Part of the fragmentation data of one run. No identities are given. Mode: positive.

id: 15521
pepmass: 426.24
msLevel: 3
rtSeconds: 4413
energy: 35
mz: [327.271,398.327]
intensity: [63,999]

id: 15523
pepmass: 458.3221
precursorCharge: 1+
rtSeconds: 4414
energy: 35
mz: [315.355,341.292,412.278,440.270]
intensity: [312,679,353,999]

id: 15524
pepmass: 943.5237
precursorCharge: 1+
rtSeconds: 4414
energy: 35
mz: [543.251,599.010,623.009,693.930,737.461,796.413,797.485,812.428,815.526,842.228,863.739,867.536,891.495,899.368,924.664,925.839,927.813,931.583]
intensity: [916,745,756,690,493,509,682,510,547,483,999,879,652,528,601,579,473,476]

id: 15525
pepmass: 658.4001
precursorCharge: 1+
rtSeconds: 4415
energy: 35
mz: [214.773,264.933,299.322,426.230,478.737,527.164,574.360,604.129,605.321,614.483,623.381,625.185,640.322]
intensity: [225,422,207,328,180,157,533,743,999,435,150,705,193]

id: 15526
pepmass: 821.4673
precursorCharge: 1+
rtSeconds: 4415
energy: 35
mz: [315.344,405.416,423.359,430.464,441.450,459.412,469.362,593.288,720.739,742.658,744.145,747.110,765.350,775.250,787.898,793.003,802.611,803.458]
intensity: [377,458,610,304,650,357,674,337,302,332,353,327,352,426,640,464,735,999]

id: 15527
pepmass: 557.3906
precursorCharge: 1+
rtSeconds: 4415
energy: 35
mz: [398.284,426.253,493.547,539.508]
intensity: [62,999,23,88]

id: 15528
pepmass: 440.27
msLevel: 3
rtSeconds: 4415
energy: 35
mz: [252.270,254.130,268.249,272.219,286.243,341.333,394.356,412.350,422.349]
intensity: [85,58,80,96,464,54,259,999,90]

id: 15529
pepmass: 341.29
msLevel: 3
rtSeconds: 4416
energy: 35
mz: [98.075,129.107,143.025,173.092,187.070,238.438,251.414,252.198,269.208]
intensity: [73,38,83,129,999,31,124,994,857]

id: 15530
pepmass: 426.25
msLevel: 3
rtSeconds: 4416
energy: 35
mz: [327.323,398.226]
intensity: [63,999]

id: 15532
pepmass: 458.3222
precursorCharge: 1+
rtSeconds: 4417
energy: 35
mz: [315.338,341.250,412.266,440.291]
intensity: [256,598,368,999]

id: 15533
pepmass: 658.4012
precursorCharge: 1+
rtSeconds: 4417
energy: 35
mz: [299.360,317.088,414.339,443.515,478.785,480.442,526.773,527.488,584.866,599.253,613.743,623.183,624.058,629.895,636.023,639.377,640.469,649.743]
intensity: [316,599,52,102,130,44,90,107,39,66,37,999,61,78,60,93,221,105]

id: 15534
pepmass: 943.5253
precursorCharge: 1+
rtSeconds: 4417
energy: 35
mz: [447.906,529.382,543.339,648.442,681.308,727.445,796.819,803.966,824.252,827.626,877.440,878.846,881.280,894.607,903.163,916.400,924.549,926.013]
intensity: [349,311,291,299,276,377,464,373,289,286,544,388,441,353,396,495,683,999]

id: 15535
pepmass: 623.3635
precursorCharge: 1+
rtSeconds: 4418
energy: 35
mz: [219.019,299.325,315.083,327.180,329.236,341.250,369.182,371.279,383.259,407.367,425.255,443.273,461.397,580.804,604.409,605.375]
intensity: [34,999,32,22,23,97,23,22,64,113,200,677,165,25,34,152]

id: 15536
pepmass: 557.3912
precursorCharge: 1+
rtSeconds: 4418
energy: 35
mz: [398.329,426.250,539.336]
intensity: [50,999,105]

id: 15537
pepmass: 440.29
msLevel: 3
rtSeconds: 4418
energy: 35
mz: [252.129,254.161,268.126,272.292,286.216,341.177,394.425,412.358,422.307]
intensity: [136,125,33,111,276,26,247,999,79]

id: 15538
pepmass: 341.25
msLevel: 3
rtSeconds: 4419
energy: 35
mz: [97.883,169.021,173.104,187.117,251.587,252.224,269.309]
intensity: [77,30,149,616,238,999,730]

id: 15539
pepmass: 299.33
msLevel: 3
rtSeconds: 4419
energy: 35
mz: [95.157,96.964,104.788,109.143,111.132,122.915,125.041,137.038,140.880,151.344,165.486,187.211,207.181,223.131,225.377,241.282,243.151,283.507]
intensity: [170,126,33,154,71,202,42,120,33,33,90,35,65,151,138,102,999,112]

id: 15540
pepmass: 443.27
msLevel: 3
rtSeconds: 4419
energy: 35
mz: [129.073,145.075,151.105,182.927,200.861,207.049,223.239,241.129,243.330,281.471,285.263,299.409,317.195,341.330,353.347,395.392,407.423,425.374]
intensity: [56,52,42,97,320,49,90,45,61,64,72,999,42,88,155,83,155,243]

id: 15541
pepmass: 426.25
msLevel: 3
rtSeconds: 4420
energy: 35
mz: [327.250,398.325]
intensity: [62,999]

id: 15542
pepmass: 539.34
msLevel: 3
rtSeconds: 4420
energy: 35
mz: [265.161,359.548,394.577,399.560,408.346,415.239,426.451,479.338,493.492,510.159,511.439,521.340,522.860]
intensity: [29,47,43,72,53,153,102,27,999,23,96,442,61]

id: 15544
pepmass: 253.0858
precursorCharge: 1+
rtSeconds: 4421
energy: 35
mz: [129.049,140.973,150.981,151.897,155.051,169.117,184.924,188.203,190.013,195.071,203.204,214.960,217.260,224.215,225.232,235.204,238.168,251.144]
intensity: [60,29,999,135,27,35,74,55,26,46,57,58,85,25,250,123,191,37]

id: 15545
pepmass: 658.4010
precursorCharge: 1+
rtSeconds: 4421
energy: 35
mz: [299.363,317.054,461.333,477.899,478.881,508.815,517.508,527.324,544.448,553.632,561.568,588.290,622.632,623.334,635.825,639.543,640.444,648.597]
intensity: [255,999,53,67,41,34,41,38,38,38,48,65,204,955,47,83,147,44]

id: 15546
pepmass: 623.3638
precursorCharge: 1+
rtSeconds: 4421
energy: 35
mz: [183.019,219.133,299.251,327.308,341.299,383.269,407.363,425.347,443.266,461.311,509.582,605.399]
intensity: [22,22,999,28,65,59,114,161,673,151,20,133]

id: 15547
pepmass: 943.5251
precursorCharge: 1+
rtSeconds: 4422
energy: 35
mz: [367.226,566.537,578.119,599.346,639.559,667.600,703.265,707.750,735.434,778.647,780.343,781.543,792.963,830.484,883.835,884.974,925.725,932.366]
intensity: [731,455,269,235,907,336,592,999,380,837,418,357,469,800,361,305,384,368]

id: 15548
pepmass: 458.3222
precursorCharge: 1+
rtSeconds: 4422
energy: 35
mz: [252.152,315.324,341.280,412.264,440.259]
intensity: [39,302,699,414,999]

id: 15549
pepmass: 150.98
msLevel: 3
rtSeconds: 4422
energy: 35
mz: [66.897,107.031,133.024]
intensity: [591,862,999]

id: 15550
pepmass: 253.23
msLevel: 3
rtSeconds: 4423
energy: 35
mz: [141.000,151.061,238.224]
intensity: [310,999,830]

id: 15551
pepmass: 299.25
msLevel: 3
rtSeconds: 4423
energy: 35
mz: [94.983,108.968,110.602,111.248,117.081,123.096,125.188,131.199,137.196,187.431,205.474,207.173,223.560,225.140,241.121,243.215]
intensity: [85,269,156,54,64,279,29,82,21,29,29,41,44,46,120,999]

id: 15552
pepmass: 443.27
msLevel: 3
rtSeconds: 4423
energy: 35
mz: [137.091,207.330,243.279,262.716,299.384,327.366,341.552,407.382,425.198]
intensity: [79,103,47,78,999,149,169,24,60]

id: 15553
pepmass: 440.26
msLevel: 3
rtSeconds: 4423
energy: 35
mz: [252.207,254.186,268.204,272.274,286.296,341.301,380.419,394.392,412.255,422.201]
intensity: [130,83,30,141,256,53,29,218,999,83]

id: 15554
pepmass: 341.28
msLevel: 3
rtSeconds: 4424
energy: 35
mz: [129.202,155.077,172.999,187.217,252.131,269.204]
intensity: [21,38,186,251,999,289]

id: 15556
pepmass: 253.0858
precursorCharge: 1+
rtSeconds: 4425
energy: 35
mz: [107.004,129.057,132.969,151.029,152.106,165.123,167.038,170.940,179.064,185.200,197.079,207.253,217.132,225.194,226.039,235.066,238.095,239.216]
intensity: [45,107,29,999,55,31,34,41,52,62,62,51,46,107,40,120,246,80]

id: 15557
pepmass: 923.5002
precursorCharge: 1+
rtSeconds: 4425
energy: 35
mz: [389.336,423.328,441.465,556.360,567.220,581.357,599.154,725.348,743.121,792.303,794.512,801.081,876.668,879.366,886.392,893.913,905.244,906.994]
intensity: [114,823,123,115,391,822,113,999,322,108,138,124,131,409,203,245,400,263]

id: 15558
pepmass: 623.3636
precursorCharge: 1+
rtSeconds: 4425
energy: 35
mz: [201.073,299.356,327.072,329.197,383.256,407.344,425.319,443.320,461.381,498.298,509.847,531.926,605.367,614.474]
intensity: [25,999,23,50,95,87,163,710,59,22,25,21,172,46]

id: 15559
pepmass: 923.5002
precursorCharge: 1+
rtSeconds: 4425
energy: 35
mz: [404.931,530.516,537.240,567.697,576.174,579.305,581.595,584.315,600.376,603.438,612.311,674.478,725.425,726.409,776.298,783.097,792.108,907.691]
intensity: [269,400,405,449,267,234,852,315,337,366,651,534,707,999,339,612,299,449]

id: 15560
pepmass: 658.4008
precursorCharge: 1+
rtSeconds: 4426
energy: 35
mz: [316.765,317.797,351.895,365.306,419.252,428.716,443.703,465.281,475.234,476.401,503.539,547.503,554.428,561.229,582.621,624.356,641.603,645.427]
intensity: [782,697,269,152,295,552,580,244,243,535,329,235,303,287,436,262,870,999]

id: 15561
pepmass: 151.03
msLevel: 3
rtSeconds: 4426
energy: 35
mz: [107.083]
intensity: [999]

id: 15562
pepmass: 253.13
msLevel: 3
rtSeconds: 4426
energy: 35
mz: [151.237,248.135]
intensity: [617,999]

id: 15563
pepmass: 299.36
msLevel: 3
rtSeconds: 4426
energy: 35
mz: [94.973,96.937,98.962,103.006,106.805,108.940,110.917,120.933,123.042,135.255,136.867,138.922,207.132,223.222,225.299,243.338]
intensity: [592,60,30,55,71,237,227,43,821,85,204,40,27,209,344,999]

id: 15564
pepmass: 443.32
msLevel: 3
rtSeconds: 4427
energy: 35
mz: [136.971,145.159,148.878,154.701,183.112,200.918,205.216,299.458,341.422,352.853,353.469,395.179,425.274]
intensity: [36,33,41,41,105,144,44,999,168,34,30,33,351]

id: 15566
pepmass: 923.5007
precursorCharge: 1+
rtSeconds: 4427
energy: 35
mz: [405.259,423.479,567.099,581.327,584.917,652.382,711.722,721.608,725.063,742.973,785.994,850.642,860.258,867.615,894.004,904.597,905.561,907.565]
intensity: [234,665,333,605,86,83,93,124,999,128,87,151,96,127,125,217,109,258]

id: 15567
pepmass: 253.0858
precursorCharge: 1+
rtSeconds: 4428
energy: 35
mz: [124.921,128.920,150.994,152.076,167.133,172.021,178.902,185.234,185.913,190.243,191.023,197.032,210.916,217.086,225.102,235.175,238.142,239.104]
intensity: [23,132,999,115,47,33,21,27,40,24,28,57,54,60,80,164,291,55]

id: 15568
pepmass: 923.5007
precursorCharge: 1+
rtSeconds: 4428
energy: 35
mz: [423.485,424.354,567.018,568.057,581.294,581.953,582.555,599.285,613.396,725.565,726.391,744.250,761.100,818.588,846.848,878.883,906.287,907.178]
intensity: [626,523,421,367,381,280,718,261,252,412,999,223,207,260,217,268,640,213]

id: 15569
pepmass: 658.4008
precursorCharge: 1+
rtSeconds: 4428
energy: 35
mz: [261.225,300.139,316.935,318.081,443.766,536.544,539.835,555.660,561.517,593.408,594.663,603.616,615.606,619.230,624.130,624.745,627.271,631.792]
intensity: [264,353,578,999,231,162,155,140,197,223,210,523,172,142,726,298,175,292]

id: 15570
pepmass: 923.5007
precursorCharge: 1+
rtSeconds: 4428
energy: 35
mz: [274.337,351.138,393.197,425.418,568.959,582.526,601.660,680.453,719.847,726.405,727.363,794.570,815.405,850.786,855.054,880.965,882.299,906.696]
intensity: [231,246,284,519,620,306,550,337,262,206,999,662,345,359,290,204,290,321]

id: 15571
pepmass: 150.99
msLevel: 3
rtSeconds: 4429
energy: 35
mz: [123.039]
intensity: [999]

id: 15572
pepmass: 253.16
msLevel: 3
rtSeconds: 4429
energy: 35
mz: [151.088]
intensity: [999]

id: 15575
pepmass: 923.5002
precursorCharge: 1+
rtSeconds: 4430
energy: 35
mz: [366.376,423.518,424.280,424.891,549.227,567.099,581.338,582.448,725.326,726.085,743.389,744.271,785.459,836.749,851.418,852.300,881.821,906.515]
intensity: [137,622,463,172,140,486,217,422,836,999,382,157,139,114,240,126,107,604]

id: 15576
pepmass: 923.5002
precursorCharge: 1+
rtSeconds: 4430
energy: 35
mz: [403.458,424.490,425.499,566.757,568.386,569.263,581.436,582.283,583.534,606.994,610.491,657.315,713.522,726.290,875.383,881.764,898.201,906.787]
intensity: [272,229,226,311,556,473,425,313,999,626,299,220,270,385,398,449,223,398]

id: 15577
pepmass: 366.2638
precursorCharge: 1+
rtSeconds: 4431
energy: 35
mz: [105.946,163.153,177.005,230.190,233.113,243.171,244.170,256.233,261.192,268.167,270.148,279.314,282.256,284.052,310.197,320.303,330.254,348.281]
intensity: [79,27,35,29,25,320,30,25,999,31,27,27,36,39,37,59,53,500]

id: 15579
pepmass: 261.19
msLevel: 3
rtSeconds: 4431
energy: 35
mz: [98.853,107.051,132.947,135.181,145.015,146.989,149.089,159.190,161.126,163.120,173.094,177.114,187.172,215.310,233.164,243.186]
intensity: [24,24,24,48,48,57,70,33,47,119,26,58,46,24,77,999]

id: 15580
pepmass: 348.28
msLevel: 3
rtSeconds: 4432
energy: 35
mz: [135.246,141.983,163.318,179.140,226.303,243.386,252.376,257.529,261.389,267.453,302.301,303.043,306.321,312.450,313.470,320.301,330.512,331.331]
intensity: [103,128,117,120,172,999,117,133,189,104,549,140,105,150,130,221,710,165]

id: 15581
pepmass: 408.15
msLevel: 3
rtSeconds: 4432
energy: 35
mz: [161.355,202.009,249.248,254.219,261.578,295.012,310.500,365.251,378.466,380.651,390.522,391.360]
intensity: [38,25,24,40,47,52,57,999,27,28,80,23]

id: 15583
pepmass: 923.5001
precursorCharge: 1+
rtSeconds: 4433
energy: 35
mz: [406.448,423.299,424.379,582.794,583.545,599.710,601.348,726.090,727.360,738.845,810.985,844.578,859.923,883.073,887.756,906.594,907.446,910.921]
intensity: [257,311,383,471,256,201,430,280,999,254,377,401,578,236,349,335,339,216]

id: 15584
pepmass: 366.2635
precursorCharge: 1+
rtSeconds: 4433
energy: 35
mz: [106.006,163.131,175.102,201.185,230.194,243.183,244.228,261.280,270.159,272.252,279.202,282.228,284.188,296.254,310.300,330.277,348.277,349.372]
intensity: [59,38,21,22,29,320,22,999,25,40,46,35,44,23,38,55,484,24]

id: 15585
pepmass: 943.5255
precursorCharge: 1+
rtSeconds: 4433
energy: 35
mz: [361.287,363.036,598.401,684.572,697.478,728.765,741.829,782.683,794.524,813.024,813.992,835.405,844.586,873.879,899.181,901.210,926.565,927.569]
intensity: [786,428,360,674,999,387,386,612,672,867,503,502,444,579,576,423,873,421]

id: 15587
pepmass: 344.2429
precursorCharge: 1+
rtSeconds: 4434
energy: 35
mz: [225.109,298.341,300.263,326.200]
intensity: [79,22,22,999]

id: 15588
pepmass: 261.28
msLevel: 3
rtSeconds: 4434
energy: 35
mz: [120.988,130.840,133.034,135.108,146.975,149.079,152.930,161.207,163.052,173.150,177.111,187.175,203.090,205.062,215.072,233.118,243.281]
intensity: [53,20,55,54,46,96,31,35,50,47,60,75,35,29,36,72,999]

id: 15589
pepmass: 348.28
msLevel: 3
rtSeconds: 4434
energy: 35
mz: [135.305,141.893,177.132,219.591,243.203,259.180,261.204,263.056,264.119,266.175,292.487,302.295,303.249,313.212,313.901,320.259,330.347,331.313]
intensity: [130,113,177,100,513,140,110,95,121,438,172,999,170,300,99,742,617,403]

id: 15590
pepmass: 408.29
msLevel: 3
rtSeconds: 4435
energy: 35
mz: [107.316,224.304,258.051,259.972,278.247,348.292,362.573,365.239,372.549,380.301,390.481]
intensity: [26,29,66,65,39,53,115,999,47,86,174]

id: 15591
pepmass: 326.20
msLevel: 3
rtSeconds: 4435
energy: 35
mz: [110.148,144.030,156.039,161.070,184.028,206.224,211.025,225.221,248.326,258.430,280.399,289.219,290.304,298.395,308.335]
intensity: [86,46,999,35,31,31,60,146,148,24,845,32,21,108,655]

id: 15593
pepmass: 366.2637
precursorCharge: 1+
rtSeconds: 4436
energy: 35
mz: [105.874,163.140,177.083,186.024,216.163,243.137,244.182,261.205,270.073,279.144,284.026,296.253,302.367,310.237,320.354,324.301,330.300,348.289]
intensity: [62,21,38,21,23,258,29,999,43,24,51,23,21,29,37,22,65,399]

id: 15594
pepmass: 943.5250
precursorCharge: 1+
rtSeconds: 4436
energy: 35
mz: [270.195,467.065,470.220,590.496,623.858,647.930,748.450,777.523,786.050,798.377,803.661,845.774,852.864,856.996,888.413,915.658,923.551,926.518]
intensity: [637,571,541,491,819,456,999,872,457,616,587,843,578,543,969,780,431,512]

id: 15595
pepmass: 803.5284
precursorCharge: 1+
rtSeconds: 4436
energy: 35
mz: [319.188,347.266,460.240,531.373,559.343,644.449,654.342,672.483,698.233,785.323]
intensity: [28,115,405,26,866,56,22,999,36,82]

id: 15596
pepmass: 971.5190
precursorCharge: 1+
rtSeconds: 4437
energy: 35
mz: [429.343,455.756,469.298,518.752,599.667,672.429,733.662,804.558,832.725,838.565,858.666,891.645,935.524,943.704,947.420,952.565,953.413,959.195]
intensity: [498,348,323,568,569,599,503,523,877,999,351,883,338,446,461,603,653,661]

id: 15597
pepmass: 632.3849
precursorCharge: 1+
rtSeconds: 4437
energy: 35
mz: [426.247,509.359,527.177,545.868,596.425,614.418,615.613,620.278,623.119]
intensity: [43,79,153,20,759,999,24,34,40]

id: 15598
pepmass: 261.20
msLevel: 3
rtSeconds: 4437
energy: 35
mz: [98.801,121.003,127.077,134.984,145.056,147.221,149.075,158.775,159.450,161.101,163.064,169.054,173.155,177.205,179.155,187.112,233.304,243.187]
intensity: [22,78,35,83,72,25,97,24,44,41,145,24,98,131,21,143,83,999]

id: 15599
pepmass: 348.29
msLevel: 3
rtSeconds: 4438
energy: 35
mz: [123.041,141.695,145.206,173.257,215.420,217.357,219.424,226.391,243.223,245.452,261.468,266.461,267.598,286.869,302.360,320.221,330.378,331.404]
intensity: [104,243,103,85,110,145,82,95,659,324,126,147,173,99,613,623,999,157]

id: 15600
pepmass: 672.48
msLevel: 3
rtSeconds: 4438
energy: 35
mz: [329.145,460.156,461.382,531.355,559.374,644.406]
intensity: [76,167,38,28,999,56]

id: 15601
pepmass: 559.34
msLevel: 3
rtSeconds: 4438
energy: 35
mz: [206.059,319.202,329.275,347.120,460.209,531.426,541.423]
intensity: [22,26,26,98,999,38,21]

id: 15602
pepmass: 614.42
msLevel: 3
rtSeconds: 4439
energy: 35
mz: [467.736,527.552,543.482,578.315,596.352]
intensity: [37,23,37,22,999]

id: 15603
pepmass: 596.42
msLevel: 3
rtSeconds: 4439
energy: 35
mz: [157.097,240.064,258.328,268.058,329.183,339.216,344.036,380.189,398.024,426.327,468.468,480.311,550.438,578.058,578.679]
intensity: [273,86,529,209,103,642,485,412,185,77,179,47,189,370,999]

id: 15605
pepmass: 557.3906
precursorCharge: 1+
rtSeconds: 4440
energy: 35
mz: [398.310,426.254,539.446]
intensity: [54,999,54]

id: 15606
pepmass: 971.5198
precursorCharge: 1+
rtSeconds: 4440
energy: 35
mz: [595.186,610.041,761.552,778.512,809.352,819.035,835.575,840.892,863.229,898.483,912.844,922.073,925.211,934.636,938.309,953.410,958.163,962.179]
intensity: [351,369,289,514,468,285,334,232,684,344,694,999,289,276,314,895,501,949]

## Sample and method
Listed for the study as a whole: food metagenome, blank sample
MS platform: LTQ-FT (Thermo Fisher Scientific)
Sample: food: Natto; organism: food metagenome
Dataset: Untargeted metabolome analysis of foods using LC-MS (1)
